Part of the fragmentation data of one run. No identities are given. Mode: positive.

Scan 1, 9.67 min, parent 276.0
198.9 100
235.0 73
185.9 67
216.9 63
203.9 62
165.9 62
195.9 43
200.9 42
183.9 39
253.0 32
240.9 31
74.6 28
217.9 27
140.9 27

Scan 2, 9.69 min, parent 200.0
177.0 100
121.0 71
175.0 51
175.0 49
116.9 46
139.0 44
115.4 38
159.0 38
156.9 37
121.4 36
114.0 36
176.1 35
126.7 34
141.0 34

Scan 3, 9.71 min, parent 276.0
235.0 100
198.9 52
199.9 33
236.9 27
168.9 22
183.9 22
212.9 21
150.9 20
194.9 19
201.9 18
178.9 18
211.9 18
177.9 17
250.9 17

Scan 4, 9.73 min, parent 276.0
198.9 100
235.0 88
216.9 87
168.9 54
253.0 32
150.9 27
132.9 26
167.9 22
236.0 22
183.9 22
149.9 22
202.9 22
180.9 20
203.9 20

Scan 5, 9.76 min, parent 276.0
235.0 100
198.9 98
216.9 72
183.9 67
236.9 62
134.9 51
149.9 51
213.9 49
181.9 48
116.9 46
167.9 43
168.9 41
85.0 40
178.9 40

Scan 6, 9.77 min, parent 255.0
168.9 100
235.0 96
183.9 82
198.9 81
167.9 80
216.9 74
199.9 51
185.9 35
221.9 35
189.0 34
149.9 33
200.4 32
204.4 32
228.6 31

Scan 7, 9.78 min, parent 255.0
234.9 100
199.9 68
198.9 56
203.9 52
216.9 34
67.5 31
190.9 29
167.9 28
180.9 28
118.3 27
168.9 27
166.9 26
177.9 26
209.4 25

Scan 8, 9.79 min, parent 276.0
234.9 100
216.9 67
183.9 66
198.9 56
235.9 45
168.9 35
216.9 33
213.9 32
254.0 32
116.9 30
128.7 28
223.9 28
46.6 26
181.9 26

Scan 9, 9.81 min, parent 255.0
198.9 100
216.9 52
235.0 48
149.9 33
253.0 27
167.9 26
236.0 26
184.0 25
229.5 25
183.9 25
191.9 24
242.9 23
86.6 23
166.9 23

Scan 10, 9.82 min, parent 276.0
216.9 100
198.9 65
235.0 60
208.9 40
168.9 38
183.9 36
195.9 32
200.9 30
158.9 28
193.9 26
246.9 26
167.9 26
185.9 26
130.9 24

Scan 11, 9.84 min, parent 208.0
157.0 100
84.6 68
183.0 66
187.0 66
139.0 60
134.9 59
148.5 57
171.0 57
116.9 55
89.3 53
125.9 53
178.9 51
185.0 51
162.9 50

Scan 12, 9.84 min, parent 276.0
235.0 100
198.9 93
216.9 88
201.9 48
165.9 44
253.0 43
213.9 36
186.9 31
200.9 30
177.9 29
134.9 28
49.2 22
195.9 22
148.6 22

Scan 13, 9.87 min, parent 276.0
235.0 100
180.9 62
185.9 54
216.9 50
198.9 43
253.0 36
181.9 35
183.9 33
236.9 32
208.9 31
217.9 30
235.9 25
195.9 25
149.2 24

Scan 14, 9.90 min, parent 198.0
139.0 100
157.0 85
175.0 63
158.0 44
177.0 42
141.0 36
140.9 35
121.0 32
106.9 30
122.9 30
149.4 28
174.5 28
89.9 26
122.0 26

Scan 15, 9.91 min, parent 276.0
216.9 100
235.0 98
199.9 90
198.9 60
185.9 54
168.9 48
165.9 45
183.9 43
144.9 41
203.4 39
140.9 37
193.9 35
166.9 34
203.9 33

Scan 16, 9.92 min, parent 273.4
235.0 100
216.9 70
198.9 65
212.9 25
141.0 24
150.9 23
253.0 23
153.0 22
219.1 22
198.0 22
131.0 21
254.9 20
230.9 19
234.9 19

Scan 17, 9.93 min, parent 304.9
263.9 100
245.9 67
209.9 33
264.9 33
250.0 26
261.9 24
251.9 24
244.9 23
281.9 23
237.9 23
213.9 22
89.5 22
286.9 22
264.9 21

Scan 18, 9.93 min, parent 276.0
235.0 100
216.9 60
198.9 58
183.9 33
165.9 30
167.9 28
213.9 28
235.9 26
177.9 23
168.9 23
195.9 23
208.9 22
229.9 21
260.9 20

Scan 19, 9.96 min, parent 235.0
208.9 100
198.9 66
216.9 54
234.9 53
186.9 48
165.9 43
200.9 34
185.9 29
230.9 29
171.0 29
150.9 28
231.9 27
166.9 26
191.9 26

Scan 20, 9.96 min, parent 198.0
157.0 100
175.0 87
139.0 86
159.0 76
139.0 62
141.0 55
121.0 54
177.0 54
122.9 35
123.0 33
138.7 33
135.9 32
107.6 31
149.0 30

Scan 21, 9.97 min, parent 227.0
185.0 100
105.0 75
157.0 50
50.7 42
218.9 40
149.0 36
146.0 35
168.9 35
198.9 35
105.0 34
120.9 34
172.5 34
192.1 34
155.7 33

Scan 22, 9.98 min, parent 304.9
263.9 100
264.9 47
237.9 37
268.9 31
216.9 29
220.4 27
228.9 26
237.4 26
260.9 26
143.0 26
168.4 26
247.9 25
247.9 22
245.9 22

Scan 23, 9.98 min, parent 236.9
167.9 100
160.9 80
168.9 46
183.9 41
198.9 38
149.9 37
179.9 34
183.9 34
170.5 32
67.2 31
127.7 30
120.9 29
181.9 29
218.9 28

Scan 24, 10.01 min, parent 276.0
216.9 100
235.0 92
198.9 47
200.9 30
168.9 28
199.9 26
235.9 25
217.0 23
251.9 22
221.9 21
67.6 20
193.9 20
79.7 20
69.7 18

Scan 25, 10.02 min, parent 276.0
235.0 100
198.9 64
216.9 52
183.9 38
167.9 36
149.2 34
208.9 32
255.9 29
59.2 28
168.9 27
194.9 27
199.0 27
116.9 27
151.9 25

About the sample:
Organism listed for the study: Actinomyces
MS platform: maXis
Project: ICBG Stuffs Upload
Tags: proteomics
